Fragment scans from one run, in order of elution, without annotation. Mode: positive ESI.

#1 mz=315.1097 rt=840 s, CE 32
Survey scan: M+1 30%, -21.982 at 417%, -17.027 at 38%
dominant: 301.0612	315.1133. intermediate: 80.9473	84.9598	296.2976	297.1852	302.7903. minor: 81.0706	99.0804	277.0902.

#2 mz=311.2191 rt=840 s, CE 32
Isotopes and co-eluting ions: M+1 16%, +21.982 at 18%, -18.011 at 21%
dominant: 311.2198. minor: 80.9479	84.9595	96.9375	176.9853	208.8838	218.8692	225.0421	284.8857	296.9170.

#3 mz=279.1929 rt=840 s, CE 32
dominant: 149.0236. intermediate: 279.1926. minor: 57.0702	71.0855	84.9596	167.0333	205.0021	216.9998	233.0665	235.0123	247.0123	251.1139	265.0237.

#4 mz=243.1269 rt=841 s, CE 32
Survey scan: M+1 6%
dominant: 229.1122. intermediate: 211.1009. minor: 56.9652	71.9520	84.9598	196.9701	202.8748	220.8846.

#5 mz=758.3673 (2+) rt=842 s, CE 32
dominant: 598.8911. intermediate: 405.8726	435.9185	439.9150	453.9266	584.9044	594.8934	596.8952	599.8890	612.9000	771.8649	916.8372	917.8490	918.8343.

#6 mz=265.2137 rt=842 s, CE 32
dominant: 96.9378	202.9855	220.9966	227.9530	232.9976. intermediate: 72.9369	80.9477	146.9733	153.0739	176.9001	208.8853	224.8777	236.9543	251.0061.

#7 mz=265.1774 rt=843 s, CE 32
dominant: 265.1734. intermediate: 84.9595	96.9378	146.9748	176.9016	202.9856	206.8684	208.8827	220.9957	224.8788	227.9509	234.9595	236.9568	251.0070.

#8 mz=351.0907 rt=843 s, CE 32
dominant: 322.9545	351.0906. intermediate: 202.8719	218.8687	220.8828	274.9789	304.9445. minor: 84.9599	201.8655	230.8665	272.9783	336.9352	337.1307	340.9625.

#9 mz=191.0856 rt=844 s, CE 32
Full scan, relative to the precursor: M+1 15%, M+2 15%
dominant: 191.0855. minor: 83.9297	106.9431	126.9263	127.9562	135.1165	144.9369	145.9665	163.9769	173.0490	189.0691.

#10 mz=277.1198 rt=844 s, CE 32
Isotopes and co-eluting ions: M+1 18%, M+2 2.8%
dominant: 235.1691	277.1166. intermediate: 72.9370	179.1086	208.8836. minor: 57.0700	84.9591	190.8732	191.8796	206.8693	224.8781	236.8776	248.9315	262.9288.

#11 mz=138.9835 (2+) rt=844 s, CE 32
dominant: 61.5059	75.6746	117.3135	180.4052	197.7352.

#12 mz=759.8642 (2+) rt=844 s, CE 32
dominant: 598.8909. intermediate: 405.8735	435.9225	439.9159	584.9122	596.9001	599.8921	757.8647. minor: 291.8053	397.9049	440.9153	453.9243	612.8935	920.8258.

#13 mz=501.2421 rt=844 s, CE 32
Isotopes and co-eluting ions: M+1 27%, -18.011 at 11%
dominant: 501.2460. intermediate: 67.0541	79.0540	80.9477	91.0538	107.0490	117.0684	129.0701	131.0851	143.0843	152.0168	162.0217	180.0121	408.1969.

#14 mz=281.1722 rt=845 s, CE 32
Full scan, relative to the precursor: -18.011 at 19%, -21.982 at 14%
dominant: 281.1701. minor: 80.9479	84.9591	95.0853	109.1004	165.0905	180.8886	208.8827	220.9063	226.8882	238.8942	240.9080	249.1828	252.8892.

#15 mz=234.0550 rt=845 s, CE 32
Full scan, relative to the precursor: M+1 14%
dominant: 145.0494	174.0516	202.0484. intermediate: 55.9348	72.9369	84.9601	90.9478	99.0448	142.9796	156.0413	165.9931	173.0484	201.0423	220.0239.

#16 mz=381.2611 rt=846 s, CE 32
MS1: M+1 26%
dominant: 80.9482	104.8628	349.2083	367.1701.

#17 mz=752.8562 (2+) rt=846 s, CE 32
dominant: 439.9146	598.8944. intermediate: 291.8062	303.8058	307.8052	397.9066	405.8718	440.9136	552.8537	584.8843	596.8945	599.8951	726.7087	757.8704.

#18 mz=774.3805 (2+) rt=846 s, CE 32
dominant: 598.8917. intermediate: 435.9183	439.9157	453.9168	584.9113	596.8934	599.8892	612.8986	743.8688	757.8727	758.8713	771.8638	916.8477	917.8477.

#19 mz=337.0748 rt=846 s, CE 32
dominant: 337.0757. intermediate: 202.8734	218.8673. minor: 190.8742	195.0978	208.8842	219.8728	220.8824	242.9045	258.8639	290.9619	308.9037	308.9702	322.9246.

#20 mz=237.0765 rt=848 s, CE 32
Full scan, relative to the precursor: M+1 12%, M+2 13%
dominant: 224.0645. intermediate: 73.0464	80.9474	84.9590	99.0800	149.0600	179.9625	195.9109	196.9208	197.9276	205.9871	208.0710	223.9478	224.9592.

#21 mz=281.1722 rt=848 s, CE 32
dominant: 57.0704	69.0704	80.9485	81.0709	82.9454	84.9604	95.0855	109.1016	165.0915	180.8885	202.8958	208.8849	220.9073	226.8918.

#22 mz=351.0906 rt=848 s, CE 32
dominant: 351.0909. intermediate: 202.8722	218.8683	220.8831	274.9807	304.9414	322.9593. minor: 80.9477	84.9601	203.8814	230.8696	258.8631	319.2252	336.9443.

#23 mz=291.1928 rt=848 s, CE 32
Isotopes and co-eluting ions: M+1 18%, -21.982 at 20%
dominant: 291.1967. intermediate: 218.8681. minor: 84.9599	176.0806	201.8662	202.8719	208.8847	219.8718	220.8817	249.1858	259.1176	263.0947	263.8258	276.9412.

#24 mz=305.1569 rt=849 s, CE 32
dominant: 218.8679	220.8842	305.1599. intermediate: 67.9349	201.8658	202.8740	203.8790	219.8741	290.9619. minor: 51.9406	216.8880	221.8860	234.9000	276.8552.

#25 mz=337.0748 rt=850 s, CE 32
dominant: 195.0991	202.8735	209.1153	218.8685	220.8835. intermediate: 80.9472	84.9592	190.8737	208.8865	230.8698	258.8634	290.9604	308.8961	308.9741.

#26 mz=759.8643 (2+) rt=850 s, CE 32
dominant: 598.8912. intermediate: 405.8751	435.9223	439.9157	453.9271	584.9092	596.8925	599.8937	757.8711. minor: 397.9043	440.9167	597.8973	600.8904	612.8848.

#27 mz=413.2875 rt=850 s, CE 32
dominant: 301.1427. intermediate: 63.9351	80.9480	171.0041	188.0522	189.0143	367.0553	381.2961	404.3046.

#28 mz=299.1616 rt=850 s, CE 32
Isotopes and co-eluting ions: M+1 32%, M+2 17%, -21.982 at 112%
dominant: 299.1575. minor: 80.9475	84.9599	215.1440	252.8961	252.9731	253.8454	254.8612	255.8619	270.8159	283.0486	285.0290.

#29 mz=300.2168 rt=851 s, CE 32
dominant: 141.0906	211.1326	255.8611. intermediate: 80.9473	84.9601	125.0972	173.0477	175.0449	184.8894	193.0555	254.8452	272.8527	273.8706	285.8614.

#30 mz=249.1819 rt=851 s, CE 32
dominant: 161.0962. intermediate: 176.1195	249.1835. minor: 133.0644	150.0678	188.9688	202.8950	202.9833	220.9062.

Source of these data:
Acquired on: Thermo Q Exactive HF-X Orbitrap
Run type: pooled QC
Sample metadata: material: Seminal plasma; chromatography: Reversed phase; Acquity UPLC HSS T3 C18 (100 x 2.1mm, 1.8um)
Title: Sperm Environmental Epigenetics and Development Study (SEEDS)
